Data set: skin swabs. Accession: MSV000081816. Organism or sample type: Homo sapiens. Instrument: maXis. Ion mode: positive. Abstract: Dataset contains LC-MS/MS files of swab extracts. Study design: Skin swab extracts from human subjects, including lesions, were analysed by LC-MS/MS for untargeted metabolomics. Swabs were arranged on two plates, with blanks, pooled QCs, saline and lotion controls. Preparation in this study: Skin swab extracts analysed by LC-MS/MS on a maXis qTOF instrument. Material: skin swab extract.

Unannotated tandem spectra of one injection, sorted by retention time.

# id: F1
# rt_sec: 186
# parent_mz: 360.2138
| ProductMz | I |
| ---: | ---: |
| 132.069 | 0.38 |
| 133.016 | 0.46 |
| 133.092 | 1.00 |
| 166.092 | 0.48 |
| 170.078 | 0.36 |
| 177.112 | 0.54 |
| 221.150 | 0.50 |
| 228.173 | 0.39 |
| 289.199 | 0.37 |
| 323.144 | 0.39 |
| 329.185 | 0.38 |
| 340.274 | 0.43 |
| 349.734 | 0.40 |
| 351.200 | 0.90 |

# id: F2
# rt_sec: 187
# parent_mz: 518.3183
| ProductMz | I |
| ---: | ---: |
| 87.045 | 0.61 |
| 165.987 | 0.30 |
| 181.120 | 0.32 |
| 183.213 | 0.36 |
| 211.090 | 0.34 |
| 221.118 | 0.35 |
| 242.114 | 0.31 |
| 332.144 | 0.29 |
| 482.215 | 0.28 |
| 501.259 | 0.29 |
| 501.304 | 0.57 |
| 503.296 | 0.30 |
| 515.825 | 0.35 |
| 518.314 | 1.00 |

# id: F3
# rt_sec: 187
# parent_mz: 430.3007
| ProductMz | I |
| ---: | ---: |
| 147.099 | 0.34 |
| 204.131 | 0.21 |
| 223.025 | 0.22 |
| 243.032 | 0.73 |
| 261.041 | 1.00 |
| 335.210 | 0.21 |
| 336.209 | 0.21 |
| 347.166 | 0.20 |
| 413.126 | 0.31 |
| 413.272 | 0.96 |
| 413.305 | 0.24 |
| 414.268 | 0.31 |
| 424.249 | 0.24 |
| 430.302 | 0.85 |

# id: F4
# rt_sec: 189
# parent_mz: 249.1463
| ProductMz | I |
| ---: | ---: |
| 100.083 | 0.08 |
| 101.060 | 0.17 |
| 109.101 | 0.07 |
| 111.042 | 0.08 |
| 125.140 | 0.12 |
| 129.052 | 0.09 |
| 131.089 | 0.07 |
| 147.082 | 0.10 |
| 169.126 | 0.07 |
| 215.128 | 0.42 |
| 233.133 | 0.21 |
| 238.940 | 0.05 |
| 249.147 | 1.00 |

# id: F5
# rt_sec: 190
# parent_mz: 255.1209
| ProductMz | I |
| ---: | ---: |
| 110.082 | 0.05 |
| 133.101 | 0.08 |
| 145.088 | 0.08 |
| 147.085 | 0.06 |
| 156.982 | 0.03 |
| 177.087 | 0.05 |
| 178.124 | 0.04 |
| 203.106 | 0.04 |
| 219.101 | 0.06 |
| 236.164 | 0.04 |
| 237.146 | 0.02 |
| 238.130 | 0.05 |
| 239.144 | 0.09 |
| 255.119 | 1.00 |

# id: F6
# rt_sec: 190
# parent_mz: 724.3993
| ProductMz | I |
| ---: | ---: |
| 89.068 | 0.16 |
| 103.038 | 0.28 |
| 103.051 | 0.15 |
| 133.088 | 0.17 |
| 147.069 | 0.19 |
| 339.186 | 0.19 |
| 371.172 | 0.13 |
| 384.238 | 0.15 |
| 425.255 | 0.16 |
| 559.082 | 0.16 |
| 676.349 | 0.13 |
| 689.027 | 0.25 |
| 722.418 | 0.17 |
| 724.397 | 1.00 |

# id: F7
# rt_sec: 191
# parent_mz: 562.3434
| ProductMz | I |
| ---: | ---: |
| 89.055 | 0.08 |
| 267.089 | 0.07 |
| 284.186 | 0.11 |
| 287.160 | 0.07 |
| 310.149 | 0.07 |
| 311.084 | 0.10 |
| 347.187 | 0.08 |
| 445.236 | 0.09 |
| 460.233 | 0.11 |
| 478.985 | 0.08 |
| 518.741 | 0.10 |
| 545.325 | 0.18 |
| 559.306 | 0.09 |
| 562.347 | 1.00 |

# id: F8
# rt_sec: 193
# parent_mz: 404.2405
| ProductMz | I |
| ---: | ---: |
| 89.060 | 1.00 |
| 131.074 | 0.22 |
| 133.085 | 0.89 |
| 177.110 | 0.73 |
| 188.072 | 0.22 |
| 188.102 | 0.26 |
| 231.202 | 0.25 |
| 232.130 | 0.32 |
| 240.093 | 0.22 |
| 254.143 | 0.56 |
| 359.209 | 0.31 |
| 395.235 | 0.59 |
| 395.734 | 0.35 |
| 396.229 | 0.22 |

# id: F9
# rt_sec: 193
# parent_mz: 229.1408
| ProductMz | I |
| ---: | ---: |
| 96.960 | 0.10 |
| 98.983 | 0.12 |
| 119.081 | 0.13 |
| 137.058 | 0.12 |
| 151.075 | 0.09 |
| 167.109 | 0.13 |
| 176.080 | 0.09 |
| 177.130 | 0.15 |
| 192.182 | 0.11 |
| 211.070 | 0.12 |
| 212.137 | 0.12 |
| 212.168 | 0.18 |
| 221.036 | 0.11 |
| 229.139 | 1.00 |

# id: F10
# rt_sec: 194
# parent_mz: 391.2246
| ProductMz | I |
| ---: | ---: |
| 89.061 | 0.55 |
| 103.035 | 0.24 |
| 103.074 | 0.27 |
| 133.086 | 1.00 |
| 147.057 | 0.41 |
| 163.094 | 0.32 |
| 177.112 | 0.34 |
| 182.101 | 0.28 |
| 188.087 | 0.25 |
| 196.123 | 0.29 |
| 198.106 | 0.27 |
| 207.109 | 0.27 |
| 223.137 | 0.36 |
| 248.116 | 0.23 |

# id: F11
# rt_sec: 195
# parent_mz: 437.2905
| ProductMz | I |
| ---: | ---: |
| 133.087 | 1.00 |
| 177.111 | 0.83 |
| 210.052 | 0.44 |
| 212.149 | 0.41 |
| 257.110 | 0.48 |
| 265.164 | 0.49 |
| 283.170 | 0.43 |
| 301.100 | 0.42 |
| 320.154 | 0.43 |
| 328.230 | 0.51 |
| 394.443 | 0.45 |
| 413.191 | 0.50 |
| 415.260 | 0.46 |
| 420.147 | 0.49 |

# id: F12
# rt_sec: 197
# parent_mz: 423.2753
| ProductMz | I |
| ---: | ---: |
| 89.061 | 0.70 |
| 90.063 | 0.40 |
| 103.041 | 0.63 |
| 121.076 | 0.48 |
| 133.085 | 1.00 |
| 147.067 | 0.64 |
| 177.115 | 0.75 |
| 194.116 | 0.40 |
| 243.156 | 0.56 |
| 279.172 | 0.44 |
| 390.675 | 0.46 |
| 414.760 | 0.48 |
| 417.749 | 0.60 |
| 421.228 | 0.41 |

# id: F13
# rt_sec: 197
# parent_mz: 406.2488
| ProductMz | I |
| ---: | ---: |
| 87.043 | 0.59 |
| 103.072 | 0.49 |
| 133.087 | 1.00 |
| 145.064 | 0.72 |
| 177.114 | 0.85 |
| 199.126 | 0.68 |
| 213.117 | 0.49 |
| 243.147 | 0.48 |
| 320.196 | 0.44 |
| 361.114 | 0.44 |
| 390.227 | 0.44 |
| 400.745 | 0.47 |
| 404.178 | 0.45 |
| 406.250 | 0.69 |

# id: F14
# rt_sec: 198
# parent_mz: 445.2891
| ProductMz | I |
| ---: | ---: |
| 89.059 | 0.64 |
| 133.086 | 1.00 |
| 177.112 | 0.47 |
| 188.103 | 0.17 |
| 221.141 | 0.22 |
| 232.130 | 0.15 |
| 243.150 | 0.21 |
| 265.163 | 0.14 |
| 427.291 | 0.24 |
| 428.259 | 0.64 |
| 428.764 | 0.35 |
| 436.773 | 0.53 |
| 437.273 | 0.37 |
| 439.254 | 0.34 |

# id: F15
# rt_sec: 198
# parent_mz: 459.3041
| ProductMz | I |
| ---: | ---: |
| 89.060 | 0.71 |
| 133.083 | 1.00 |
| 175.099 | 0.37 |
| 177.112 | 0.67 |
| 187.067 | 0.45 |
| 233.081 | 0.42 |
| 239.161 | 0.49 |
| 258.135 | 0.51 |
| 269.164 | 0.35 |
| 277.149 | 0.35 |
| 392.180 | 0.45 |
| 399.217 | 0.38 |
| 443.274 | 0.68 |
| 450.788 | 0.61 |

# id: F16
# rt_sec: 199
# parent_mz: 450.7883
| ProductMz | I |
| ---: | ---: |
| 90.061 | 0.07 |
| 103.038 | 0.22 |
| 131.069 | 0.10 |
| 133.086 | 0.43 |
| 193.052 | 0.12 |
| 193.071 | 0.08 |
| 279.146 | 0.09 |
| 283.163 | 0.11 |
| 331.170 | 0.08 |
| 431.191 | 0.11 |
| 439.754 | 0.14 |
| 448.238 | 0.08 |
| 448.785 | 0.08 |
| 449.272 | 1.00 |

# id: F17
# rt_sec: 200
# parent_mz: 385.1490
| ProductMz | I |
| ---: | ---: |
| 133.086 | 0.07 |
| 173.077 | 0.06 |
| 193.124 | 0.08 |
| 205.128 | 0.06 |
| 229.076 | 0.06 |
| 240.097 | 0.08 |
| 252.123 | 0.05 |
| 265.163 | 0.06 |
| 270.166 | 0.06 |
| 308.186 | 0.06 |
| 352.168 | 0.07 |
| 356.711 | 0.07 |
| 383.230 | 0.05 |
| 385.146 | 1.00 |

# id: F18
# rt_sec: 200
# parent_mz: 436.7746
| ProductMz | I |
| ---: | ---: |
| 89.058 | 0.19 |
| 103.038 | 0.62 |
| 133.085 | 1.00 |
| 147.067 | 0.34 |
| 147.103 | 0.36 |
| 155.102 | 0.28 |
| 177.112 | 0.49 |
| 207.128 | 0.26 |
| 221.141 | 0.30 |
| 287.179 | 0.19 |
| 301.693 | 0.26 |
| 337.190 | 0.19 |
| 428.252 | 0.21 |
| 434.251 | 0.22 |

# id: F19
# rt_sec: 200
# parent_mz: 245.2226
| ProductMz | I |
| ---: | ---: |
| 83.083 | 0.08 |
| 85.066 | 0.04 |
| 127.076 | 0.07 |
| 129.054 | 0.13 |
| 147.066 | 0.19 |
| 184.130 | 0.05 |
| 184.170 | 1.00 |
| 185.121 | 0.05 |
| 185.175 | 0.14 |
| 190.098 | 0.06 |
| 211.134 | 0.23 |
| 229.102 | 0.05 |
| 229.142 | 0.23 |
| 245.224 | 0.46 |

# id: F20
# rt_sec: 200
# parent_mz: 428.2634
| ProductMz | I |
| ---: | ---: |
| 133.085 | 1.00 |
| 147.097 | 0.41 |
| 148.103 | 0.44 |
| 149.097 | 0.56 |
| 177.112 | 0.62 |
| 193.047 | 0.36 |
| 221.137 | 0.44 |
| 229.169 | 0.40 |
| 250.156 | 0.40 |
| 279.149 | 0.35 |
| 393.240 | 0.56 |
| 411.251 | 0.39 |
| 426.260 | 0.60 |
| 428.262 | 0.57 |

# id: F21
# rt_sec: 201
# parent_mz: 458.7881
| ProductMz | I |
| ---: | ---: |
| 89.060 | 0.49 |
| 103.075 | 0.14 |
| 131.064 | 0.10 |
| 133.087 | 1.00 |
| 134.087 | 0.22 |
| 177.113 | 0.73 |
| 219.120 | 0.21 |
| 221.138 | 0.25 |
| 265.164 | 0.09 |
| 398.241 | 0.11 |
| 441.273 | 0.14 |
| 450.276 | 0.21 |
| 450.786 | 0.11 |
| 458.789 | 0.17 |

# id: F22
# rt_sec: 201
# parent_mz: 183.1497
| ProductMz | I |
| ---: | ---: |
| 85.067 | 0.12 |
| 97.970 | 0.28 |
| 101.949 | 0.11 |
| 117.985 | 0.10 |
| 123.112 | 0.09 |
| 137.097 | 0.04 |
| 141.958 | 0.39 |
| 142.959 | 0.19 |
| 143.085 | 0.44 |
| 156.138 | 1.00 |
| 159.971 | 0.25 |
| 161.096 | 0.03 |
| 165.092 | 0.11 |
| 183.147 | 0.56 |

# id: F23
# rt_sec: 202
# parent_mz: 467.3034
| ProductMz | I |
| ---: | ---: |
| 103.039 | 0.46 |
| 133.087 | 1.00 |
| 173.017 | 0.20 |
| 175.096 | 0.49 |
| 177.114 | 0.25 |
| 191.092 | 0.41 |
| 250.140 | 0.19 |
| 406.252 | 0.28 |
| 450.271 | 0.35 |
| 450.790 | 0.22 |
| 458.776 | 0.32 |
| 461.780 | 0.30 |
| 465.209 | 0.24 |
| 465.273 | 0.27 |

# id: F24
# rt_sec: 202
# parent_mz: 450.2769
| ProductMz | I |
| ---: | ---: |
| 89.059 | 0.30 |
| 115.080 | 0.22 |
| 133.089 | 1.00 |
| 155.098 | 0.41 |
| 175.098 | 0.34 |
| 177.114 | 0.57 |
| 217.103 | 0.21 |
| 221.136 | 0.25 |
| 239.092 | 0.24 |
| 239.144 | 0.41 |
| 296.078 | 0.21 |
| 408.160 | 0.20 |
| 417.148 | 0.20 |
| 448.224 | 0.26 |

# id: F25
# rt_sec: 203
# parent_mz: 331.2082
| ProductMz | I |
| ---: | ---: |
| 98.055 | 0.13 |
| 109.107 | 0.10 |
| 121.062 | 0.10 |
| 166.095 | 0.10 |
| 175.110 | 0.11 |
| 179.011 | 0.12 |
| 185.165 | 0.11 |
| 197.149 | 0.14 |
| 213.134 | 0.14 |
| 235.067 | 0.12 |
| 259.042 | 0.11 |
| 309.019 | 0.14 |
| 329.196 | 0.22 |
| 331.207 | 1.00 |

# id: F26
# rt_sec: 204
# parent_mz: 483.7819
| ProductMz | I |
| ---: | ---: |
| 89.059 | 0.68 |
| 103.043 | 0.17 |
| 131.067 | 0.14 |
| 133.086 | 1.00 |
| 155.099 | 0.15 |
| 177.080 | 0.14 |
| 177.110 | 0.39 |
| 182.894 | 0.15 |
| 272.155 | 0.14 |
| 281.136 | 0.14 |
| 317.150 | 0.20 |
| 418.154 | 0.14 |
| 425.062 | 0.20 |
| 481.268 | 0.13 |

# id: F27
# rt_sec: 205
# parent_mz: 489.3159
| ProductMz | I |
| ---: | ---: |
| 89.060 | 0.58 |
| 131.069 | 0.36 |
| 133.087 | 1.00 |
| 147.102 | 0.29 |
| 177.116 | 0.61 |
| 193.051 | 1.00 |
| 221.139 | 0.47 |
| 237.076 | 0.66 |
| 250.169 | 0.24 |
| 471.318 | 0.51 |
| 475.208 | 0.23 |
| 480.806 | 0.26 |
| 481.312 | 0.35 |
| 483.284 | 0.55 |

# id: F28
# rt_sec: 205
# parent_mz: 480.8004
| ProductMz | I |
| ---: | ---: |
| 80.057 | 0.20 |
| 87.042 | 0.34 |
| 89.060 | 0.30 |
| 103.039 | 0.40 |
| 133.087 | 1.00 |
| 177.111 | 0.88 |
| 210.114 | 0.23 |
| 221.138 | 0.39 |
| 222.143 | 0.27 |
| 239.161 | 0.19 |
| 243.141 | 0.26 |
| 309.121 | 0.24 |
| 324.695 | 0.20 |
| 454.210 | 0.20 |

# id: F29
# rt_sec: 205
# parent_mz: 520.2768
| ProductMz | I |
| ---: | ---: |
| 101.118 | 0.28 |
| 133.086 | 0.51 |
| 193.049 | 0.28 |
| 230.104 | 0.25 |
| 247.104 | 0.23 |
| 319.067 | 0.25 |
| 324.141 | 0.26 |
| 370.175 | 0.24 |
| 402.262 | 0.24 |
| 405.051 | 0.26 |
| 498.499 | 0.37 |
| 505.572 | 0.26 |
| 517.282 | 1.00 |
| 517.795 | 0.30 |

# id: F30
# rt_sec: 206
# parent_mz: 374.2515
| ProductMz | I |
| ---: | ---: |
| 86.090 | 0.17 |
| 105.069 | 0.18 |
| 183.113 | 0.21 |
| 195.125 | 0.21 |
| 208.098 | 0.24 |
| 213.114 | 0.22 |
| 239.128 | 0.26 |
| 284.142 | 0.25 |
| 303.064 | 0.19 |
| 356.208 | 0.24 |
| 357.228 | 0.33 |
| 372.248 | 0.33 |
| 372.278 | 0.26 |
| 374.255 | 1.00 |

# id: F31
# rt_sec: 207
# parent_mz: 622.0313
| ProductMz | I |
| ---: | ---: |
| 268.997 | 0.08 |
| 311.082 | 0.67 |
| 312.080 | 0.09 |
| 331.952 | 0.08 |
| 333.064 | 0.12 |
| 349.959 | 0.08 |
| 391.980 | 0.09 |
| 413.978 | 0.08 |
| 455.997 | 0.07 |
| 457.984 | 0.07 |
| 500.417 | 0.06 |
| 540.008 | 0.10 |
| 620.383 | 0.13 |
| 622.032 | 1.00 |

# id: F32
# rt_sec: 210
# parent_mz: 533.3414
| ProductMz | I |
| ---: | ---: |
| 103.040 | 0.39 |
| 130.095 | 0.15 |
| 131.066 | 0.24 |
| 133.085 | 1.00 |
| 147.067 | 0.14 |
| 177.122 | 0.14 |
| 188.103 | 0.16 |
| 249.170 | 0.15 |
| 265.160 | 0.15 |
| 281.105 | 0.24 |
| 515.338 | 0.18 |
| 516.347 | 0.18 |
| 526.339 | 0.14 |
| 530.351 | 0.15 |

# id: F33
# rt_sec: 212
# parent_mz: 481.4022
| ProductMz | I |
| ---: | ---: |
| 198.108 | 0.17 |
| 211.136 | 0.14 |
| 212.052 | 0.19 |
| 225.115 | 0.15 |
| 228.133 | 0.18 |
| 261.151 | 0.17 |
| 272.259 | 0.21 |
| 329.141 | 0.14 |
| 375.195 | 0.14 |
| 421.248 | 0.25 |
| 465.267 | 0.21 |
| 473.248 | 0.14 |
| 479.194 | 0.18 |
| 481.401 | 1.00 |

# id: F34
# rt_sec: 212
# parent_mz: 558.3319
| ProductMz | I |
| ---: | ---: |
| 89.058 | 0.36 |
| 117.092 | 0.16 |
| 131.073 | 0.11 |
| 133.087 | 1.00 |
| 177.112 | 0.52 |
| 178.120 | 0.11 |
| 189.104 | 0.11 |
| 221.138 | 0.23 |
| 243.155 | 0.20 |
| 263.155 | 0.10 |
| 265.167 | 0.16 |
| 309.194 | 0.18 |
| 354.217 | 0.11 |
| 547.846 | 0.11 |

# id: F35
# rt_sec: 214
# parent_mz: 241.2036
| ProductMz | I |
| ---: | ---: |
| 123.117 | 0.44 |
| 156.079 | 0.30 |
| 159.969 | 0.22 |
| 171.146 | 0.19 |
| 207.127 | 0.15 |
| 208.172 | 0.24 |
| 241.205 | 1.00 |

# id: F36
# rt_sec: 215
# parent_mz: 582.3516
| ProductMz | I |
| ---: | ---: |
| 89.058 | 0.26 |
| 103.039 | 0.13 |
| 131.070 | 0.14 |
| 133.085 | 1.00 |
| 175.098 | 0.12 |
| 177.113 | 0.60 |
| 178.116 | 0.11 |
| 193.055 | 0.18 |
| 199.125 | 0.28 |
| 221.140 | 0.25 |
| 325.130 | 0.13 |
| 551.026 | 0.12 |
| 575.845 | 0.15 |
| 582.356 | 0.15 |

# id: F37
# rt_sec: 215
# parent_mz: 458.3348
| ProductMz | I |
| ---: | ---: |
| 87.041 | 0.21 |
| 103.040 | 0.37 |
| 103.077 | 0.36 |
| 133.088 | 0.90 |
| 134.089 | 0.25 |
| 153.131 | 0.26 |
| 177.110 | 0.38 |
| 267.213 | 0.19 |
| 368.718 | 0.26 |
| 372.181 | 0.18 |
| 441.300 | 1.00 |
| 442.316 | 0.24 |
| 456.320 | 0.27 |
| 458.332 | 0.96 |

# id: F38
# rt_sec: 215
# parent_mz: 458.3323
| ProductMz | I |
| ---: | ---: |
| 87.032 | 0.32 |
| 89.062 | 0.55 |
| 103.073 | 0.64 |
| 109.025 | 0.37 |
| 133.084 | 0.46 |
| 205.143 | 0.87 |
| 252.149 | 0.26 |
| 336.158 | 0.34 |
| 425.191 | 0.29 |
| 437.131 | 0.26 |
| 441.301 | 0.72 |
| 442.307 | 0.45 |
| 456.325 | 0.27 |
| 458.334 | 1.00 |

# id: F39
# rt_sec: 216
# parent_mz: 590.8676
| ProductMz | I |
| ---: | ---: |
| 89.062 | 0.60 |
| 103.037 | 0.50 |
| 133.085 | 1.00 |
| 147.062 | 0.31 |
| 155.101 | 0.44 |
| 177.109 | 0.81 |
| 213.162 | 0.27 |
| 221.139 | 0.44 |
| 289.130 | 0.25 |
| 309.189 | 0.32 |
| 353.215 | 0.39 |
| 571.333 | 0.25 |
| 582.359 | 0.25 |
| 589.341 | 0.27 |

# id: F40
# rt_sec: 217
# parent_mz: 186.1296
| ProductMz | I |
| ---: | ---: |
| 95.087 | 0.35 |
| 117.073 | 0.23 |
| 125.104 | 0.06 |
| 145.105 | 0.59 |
| 146.106 | 0.46 |
| 158.124 | 0.25 |
| 163.115 | 0.99 |
| 163.941 | 0.35 |
| 164.115 | 1.00 |
| 169.109 | 0.30 |
| 169.130 | 0.08 |
| 181.134 | 0.21 |

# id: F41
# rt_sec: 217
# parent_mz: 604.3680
| ProductMz | I |
| ---: | ---: |
| 131.069 | 0.21 |
| 133.087 | 0.65 |
| 149.058 | 0.18 |
| 155.095 | 0.38 |
| 177.110 | 1.00 |
| 221.140 | 0.25 |
| 253.134 | 0.22 |
| 265.163 | 0.22 |
| 278.170 | 0.20 |
| 309.198 | 0.24 |
| 318.228 | 0.44 |
| 349.146 | 0.18 |
| 513.330 | 0.18 |
| 597.870 | 0.26 |

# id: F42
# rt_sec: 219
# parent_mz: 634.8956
| ProductMz | I |
| ---: | ---: |
| 89.060 | 0.32 |
| 113.060 | 0.27 |
| 133.087 | 1.00 |
| 144.078 | 0.31 |
| 155.096 | 0.29 |
| 177.108 | 0.62 |
| 221.134 | 0.48 |
| 224.174 | 0.24 |
| 265.161 | 0.33 |
| 506.287 | 0.27 |
| 626.397 | 0.32 |
| 631.346 | 0.27 |
| 633.370 | 0.29 |
| 634.890 | 0.79 |

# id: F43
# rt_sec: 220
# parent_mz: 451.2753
| ProductMz | I |
| ---: | ---: |
| 89.059 | 0.42 |
| 109.068 | 0.12 |
| 133.085 | 1.00 |
| 177.109 | 0.41 |
| 210.117 | 0.10 |
| 221.140 | 0.18 |
| 233.066 | 0.10 |
| 240.107 | 0.11 |
| 249.110 | 0.10 |
| 265.167 | 0.17 |
| 300.858 | 0.12 |
| 309.179 | 0.11 |
| 397.239 | 0.13 |
| 439.920 | 0.10 |

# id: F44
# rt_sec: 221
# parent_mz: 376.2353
| ProductMz | I |
| ---: | ---: |
| 106.060 | 0.04 |
| 127.112 | 0.06 |
| 171.138 | 0.09 |
| 188.126 | 0.49 |
| 188.163 | 1.00 |
| 188.192 | 0.04 |
| 188.226 | 0.04 |
| 189.132 | 0.05 |
| 189.169 | 0.21 |
| 229.141 | 0.05 |
| 257.232 | 0.04 |
| 260.111 | 0.04 |
| 358.227 | 0.06 |
| 376.233 | 0.25 |

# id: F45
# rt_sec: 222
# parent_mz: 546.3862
| ProductMz | I |
| ---: | ---: |
| 90.062 | 0.19 |
| 115.078 | 0.42 |
| 147.098 | 0.24 |
| 188.151 | 0.20 |
| 192.044 | 0.19 |
| 221.139 | 0.24 |
| 290.213 | 0.20 |
| 293.192 | 0.20 |
| 361.157 | 0.29 |
| 383.288 | 0.22 |
| 453.289 | 0.22 |
| 525.282 | 0.25 |
| 529.367 | 0.70 |
| 546.383 | 1.00 |

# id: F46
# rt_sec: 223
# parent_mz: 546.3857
| ProductMz | I |
| ---: | ---: |
| 87.047 | 0.36 |
| 89.063 | 0.39 |
| 102.069 | 0.41 |
| 120.082 | 0.33 |
| 133.084 | 0.39 |
| 134.087 | 0.27 |
| 153.132 | 0.32 |
| 191.130 | 0.41 |
| 225.121 | 0.31 |
| 265.156 | 0.27 |
| 317.170 | 0.47 |
| 331.206 | 0.27 |
| 529.353 | 0.80 |
| 546.389 | 1.00 |

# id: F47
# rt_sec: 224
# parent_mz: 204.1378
| ProductMz | I |
| ---: | ---: |
| 92.066 | 0.07 |
| 119.089 | 0.07 |
| 157.179 | 0.07 |
| 175.146 | 0.08 |
| 186.115 | 0.14 |
| 204.137 | 1.00 |

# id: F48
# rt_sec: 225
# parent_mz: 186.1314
| ProductMz | I |
| ---: | ---: |
| 118.033 | 0.05 |
| 127.084 | 0.08 |
| 128.095 | 0.05 |
| 130.124 | 0.05 |
| 145.102 | 0.40 |
| 145.929 | 0.06 |
| 145.958 | 0.07 |
| 146.108 | 0.09 |
| 161.096 | 0.06 |
| 163.115 | 1.00 |
| 164.116 | 0.16 |
| 180.991 | 0.09 |
| 181.132 | 0.08 |
| 186.134 | 0.66 |

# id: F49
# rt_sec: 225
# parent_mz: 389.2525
| ProductMz | I |
| ---: | ---: |
| 125.102 | 0.06 |
| 129.033 | 0.06 |
| 133.085 | 0.11 |
| 221.177 | 0.07 |
| 271.220 | 0.07 |
| 336.249 | 0.07 |
| 337.227 | 0.06 |
| 369.241 | 0.06 |
| 370.308 | 0.07 |
| 373.185 | 0.14 |
| 386.979 | 0.06 |
| 387.182 | 0.07 |
| 387.237 | 0.08 |
| 389.254 | 1.00 |

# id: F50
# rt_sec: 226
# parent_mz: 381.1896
| ProductMz | I |
| ---: | ---: |
| 101.060 | 0.19 |
| 131.072 | 0.22 |
| 145.104 | 0.19 |
| 161.134 | 0.22 |
| 173.096 | 0.34 |
| 191.106 | 1.00 |
| 207.126 | 0.20 |
| 209.122 | 0.20 |
| 228.123 | 0.20 |
| 233.118 | 0.44 |
| 290.192 | 0.19 |
| 305.162 | 0.20 |
| 317.169 | 0.30 |
| 372.703 | 0.18 |

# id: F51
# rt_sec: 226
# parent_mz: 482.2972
| ProductMz | I |
| ---: | ---: |
| 89.060 | 0.48 |
| 103.010 | 0.22 |
| 133.085 | 1.00 |
| 134.092 | 0.23 |
| 147.028 | 0.23 |
| 149.072 | 0.20 |
| 155.102 | 0.21 |
| 177.110 | 0.55 |
| 199.071 | 0.19 |
| 259.154 | 0.19 |
| 436.201 | 0.20 |
| 442.153 | 0.20 |
| 472.298 | 0.19 |
| 479.313 | 0.23 |

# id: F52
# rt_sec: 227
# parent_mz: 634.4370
| ProductMz | I |
| ---: | ---: |
| 131.107 | 0.16 |
| 133.098 | 0.13 |
| 147.101 | 0.24 |
| 178.130 | 0.15 |
| 227.139 | 0.13 |
| 245.137 | 0.12 |
| 282.061 | 0.14 |
| 404.179 | 0.12 |
| 443.208 | 0.12 |
| 481.777 | 0.16 |
| 529.075 | 0.14 |
| 580.677 | 0.17 |
| 617.400 | 0.12 |
| 634.436 | 1.00 |

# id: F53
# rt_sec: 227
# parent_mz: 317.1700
| ProductMz | I |
| ---: | ---: |
| 108.090 | 0.08 |
| 121.080 | 0.08 |
| 144.071 | 0.09 |
| 163.071 | 0.09 |
| 175.113 | 0.10 |
| 181.104 | 0.07 |
| 217.119 | 0.10 |
| 219.136 | 0.08 |
| 230.876 | 0.09 |
| 259.066 | 0.11 |
| 275.138 | 0.09 |
| 301.090 | 0.11 |
| 301.141 | 0.14 |
| 317.172 | 1.00 |

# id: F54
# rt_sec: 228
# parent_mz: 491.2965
| ProductMz | I |
| ---: | ---: |
| 89.061 | 0.91 |
| 103.039 | 0.48 |
| 133.084 | 0.71 |
| 134.089 | 0.47 |
| 139.116 | 0.57 |
| 156.097 | 0.51 |
| 159.079 | 0.48 |
| 185.082 | 0.55 |
| 199.137 | 0.51 |
| 242.021 | 0.47 |
| 275.136 | 0.47 |
| 275.157 | 0.58 |
| 415.857 | 0.57 |
| 491.298 | 1.00 |

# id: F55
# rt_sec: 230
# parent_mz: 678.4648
| ProductMz | I |
| ---: | ---: |
| 133.087 | 1.00 |
| 145.090 | 0.25 |
| 147.107 | 0.32 |
| 189.079 | 0.24 |
| 243.125 | 0.28 |
| 277.085 | 0.34 |
| 355.155 | 0.26 |
| 496.266 | 0.28 |
| 561.725 | 0.33 |
| 596.275 | 0.37 |
| 598.079 | 0.28 |
| 643.633 | 0.27 |
| 662.430 | 0.28 |
| 676.352 | 0.25 |

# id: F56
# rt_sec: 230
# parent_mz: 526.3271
| ProductMz | I |
| ---: | ---: |
| 87.047 | 0.26 |
| 89.061 | 0.68 |
| 103.040 | 0.42 |
| 123.120 | 0.22 |
| 133.085 | 1.00 |
| 168.109 | 0.21 |
| 177.128 | 0.29 |
| 210.128 | 0.21 |
| 219.127 | 0.25 |
| 221.138 | 0.57 |
| 265.166 | 0.29 |
| 276.147 | 0.21 |
| 299.111 | 0.28 |
| 441.269 | 0.21 |

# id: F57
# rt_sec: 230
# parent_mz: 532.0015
| ProductMz | I |
| ---: | ---: |
| 89.061 | 0.88 |
| 103.040 | 0.65 |
| 103.080 | 0.24 |
| 124.081 | 0.24 |
| 133.086 | 1.00 |
| 155.102 | 0.24 |
| 175.100 | 0.33 |
| 177.113 | 0.61 |
| 199.139 | 0.23 |
| 221.142 | 0.49 |
| 309.191 | 0.27 |
| 441.293 | 0.24 |
| 525.929 | 0.23 |
| 530.319 | 0.25 |

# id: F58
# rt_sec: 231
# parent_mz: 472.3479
| ProductMz | I |
| ---: | ---: |
| 103.075 | 0.24 |
| 133.083 | 0.28 |
| 191.107 | 0.24 |
| 195.121 | 0.27 |
| 215.074 | 0.18 |
| 243.167 | 0.44 |
| 246.088 | 0.24 |
| 255.161 | 0.19 |
| 284.227 | 0.17 |
| 341.114 | 0.17 |
| 415.193 | 0.23 |
| 454.279 | 0.18 |
| 455.316 | 1.00 |
| 472.343 | 0.38 |

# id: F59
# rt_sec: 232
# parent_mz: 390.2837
| ProductMz | I |
| ---: | ---: |
| 97.105 | 0.28 |
| 167.033 | 0.21 |
| 189.135 | 0.31 |
| 214.143 | 0.28 |
| 217.197 | 0.25 |
| 243.210 | 0.27 |
| 270.211 | 0.25 |
| 279.234 | 0.48 |
| 336.258 | 0.57 |
| 337.261 | 0.38 |
| 354.269 | 1.00 |
| 372.288 | 0.32 |
| 388.191 | 0.26 |
| 388.279 | 0.27 |

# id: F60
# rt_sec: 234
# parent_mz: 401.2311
| ProductMz | I |
| ---: | ---: |
| 91.052 | 0.13 |
| 115.961 | 0.13 |
| 127.109 | 0.13 |
| 137.092 | 0.14 |
| 228.115 | 0.15 |
| 243.134 | 0.09 |
| 258.990 | 0.14 |
| 261.148 | 0.12 |
| 365.210 | 0.09 |
| 383.285 | 0.10 |
| 384.163 | 0.11 |
| 399.265 | 0.12 |
| 399.334 | 0.12 |
| 401.228 | 1.00 |
